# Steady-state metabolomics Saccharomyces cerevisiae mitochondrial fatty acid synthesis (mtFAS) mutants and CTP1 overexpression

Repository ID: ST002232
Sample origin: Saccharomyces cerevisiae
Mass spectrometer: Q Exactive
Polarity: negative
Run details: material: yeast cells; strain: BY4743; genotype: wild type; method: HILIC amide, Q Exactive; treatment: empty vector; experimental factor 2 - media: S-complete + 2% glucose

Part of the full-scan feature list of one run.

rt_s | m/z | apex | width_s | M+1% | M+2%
294 | 82.030 | 4.6e6 | 1 | - | -
295 | 237.089 | 6.4e6 | 5 | - | -
295 | 223.074 | 4.7e6 | 3 | - | -
295 | 82.030 | 5.1e6 | 1 | - | -
295 | 193.037 | 7.5e6 | 2 | - | -
296 | 252.100 | 4.8e6 | 3 | - | -
296 | 91.030 | 2.0e7 | 2 | - | -
296 | 108.021 | 5.2e6 | 1 | - | -
297 | 685.351 | 5.6e6 | 5 | - | -
297 | 535.315 | 1.5e7 | 6 | 34 | 5
297 | 529.290 | 5.7e6 | 5 | - | -
298 | 552.331 | 1.8e7 | 5 | - | -
298 | 82.030 | 5.0e6 | 4 | - | -
299 | 120.021 | 6.8e6 | 2 | - | -
299 | 117.021 | 5.3e6 | 2 | - | -
300 | 90.010 | 2.6e7 | 1 | - | -
300 | 146.036 | 1.7e7 | 2 | - | -
300 | 122.036 | 1.5e7 | 3 | - | -
300 | 155.037 | 9.2e6 | 2 | 11 | -
300 | 143.037 | 8.3e6 | 2 | - | -
300 | 196.063 | 7.9e6 | 2 | - | -
300 | 147.031 | 7.8e6 | 3 | - | -
300 | 107.038 | 6.5e6 | 1 | - | -
300 | 170.047 | 6.4e6 | 2 | - | -
301 | 116.026 | 1.7e7 | 3 | 9 | -
301 | 89.015 | 1.2e7 | 3 | 5 | -
301 | 120.021 | 7.5e6 | 2 | - | -
301 | 159.031 | 7.5e6 | 2 | - | -
301 | 182.047 | 7.3e6 | 2 | - | -
301 | 117.021 | 5.8e6 | 2 | - | -
301 | 141.021 | 5.1e6 | 1 | - | -
301 | 108.021 | 5.1e6 | 2 | - | -
301 | 106.046 | 4.8e6 | 1 | - | -
302 | 134.895 | 1.9e7 | 1 | - | -
302 | 136.892 | 5.6e6 | 2 | - | -
302 | 252.100 | 5.1e6 | 2 | - | -
302 | 134.051 | 2.7e7 | 6 | - | -
302 | 528.286 | 1.6e7 | 3 | 27 | 31
302 | 685.351 | 4.7e6 | 3 | - | -
302 | 538.315 | 4.6e6 | 3 | 28 | -
302 | 479.297 | 4.3e6 | 6 | - | -
303 | 82.030 | 4.7e6 | 2 | - | -
303 | 134.895 | 1.5e7 | 1 | - | -
305 | 172.063 | 2.4e7 | 2 | - | -
305 | 90.010 | 2.2e7 | 2 | - | -
305 | 134.036 | 1.7e7 | 3 | - | -
305 | 146.036 | 1.7e7 | 2 | - | -
305 | 155.037 | 1.1e7 | 2 | - | -
305 | 184.063 | 1.1e7 | 2 | 14 | -
305 | 136.052 | 8.1e6 | 2 | - | -
305 | 149.047 | 8.0e6 | 3 | - | -
305 | 119.025 | 7.8e6 | 2 | - | -
305 | 120.021 | 7.7e6 | 2 | - | -
305 | 182.047 | 7.3e6 | 2 | - | -
305 | 170.047 | 6.1e6 | 2 | - | -
305 | 211.074 | 5.9e6 | 2 | - | -
305 | 214.074 | 5.5e6 | 2 | - | -
305 | 117.021 | 5.4e6 | 2 | - | -
305 | 188.058 | 4.5e6 | 3 | - | -
306 | 535.315 | 1.5e7 | 3 | 34 | 5
306 | 627.364 | 5.9e6 | 2 | 31 | -
306 | 190.055 | 5.8e6 | 12 | - | -
306 | 451.266 | 4.5e6 | 4 | - | -
306 | 552.331 | 2.0e7 | 3 | 28 | 6
306 | 135.045 | 1.0e7 | 9 | - | -
307 | 243.135 | 7.2e6 | 3 | - | -
307 | 134.895 | 2.3e7 | 1 | - | -
307 | 136.892 | 7.0e6 | 2 | - | -
308 | 172.063 | 1.8e7 | 2 | - | -
308 | 213.090 | 1.2e7 | 2 | - | -
308 | 155.037 | 7.4e6 | 2 | - | -
308 | 182.047 | 6.5e6 | 2 | - | -
308 | 211.074 | 5.8e6 | 2 | - | -
308 | 159.031 | 5.4e6 | 2 | - | -
308 | 252.100 | 5.1e6 | 2 | 16 | 11
308 | 170.047 | 4.9e6 | 2 | - | -
308 | 223.074 | 4.4e6 | 1 | - | -
308 | 170.024 | 5.1e6 | 4 | - | -
309 | 552.331 | 1.7e7 | 4 | 29 | -
309 | 478.294 | 1.6e7 | 4 | - | -
309 | 535.315 | 1.4e7 | 4 | - | -
309 | 528.286 | 1.2e7 | 4 | - | -
309 | 627.364 | 6.6e6 | 4 | - | -
310 | 134.895 | 1.8e7 | 2 | - | -
310 | 136.892 | 5.8e6 | 4 | - | -
311 | 134.051 | 2.9e7 | 9 | - | -
312 | 90.010 | 2.4e7 | 1 | - | -
313 | 107.038 | 5.1e6 | 2 | - | -
313 | 82.030 | 5.0e6 | 3 | - | -
314 | 133.052 | 1.8e7 | 5 | - | -
314 | 90.010 | 1.8e7 | 2 | - | -
314 | 116.026 | 1.3e7 | 2 | - | -
314 | 146.036 | 1.2e7 | 2 | - | -
314 | 89.015 | 9.5e6 | 2 | - | -
314 | 155.037 | 8.1e6 | 2 | - | -
314 | 173.047 | 7.4e6 | 2 | - | -
314 | 143.037 | 6.3e6 | 2 | - | -
314 | 120.021 | 5.9e6 | 2 | - | -
314 | 169.052 | 5.8e6 | 2 | - | -
314 | 159.031 | 5.7e6 | 2 | - | -
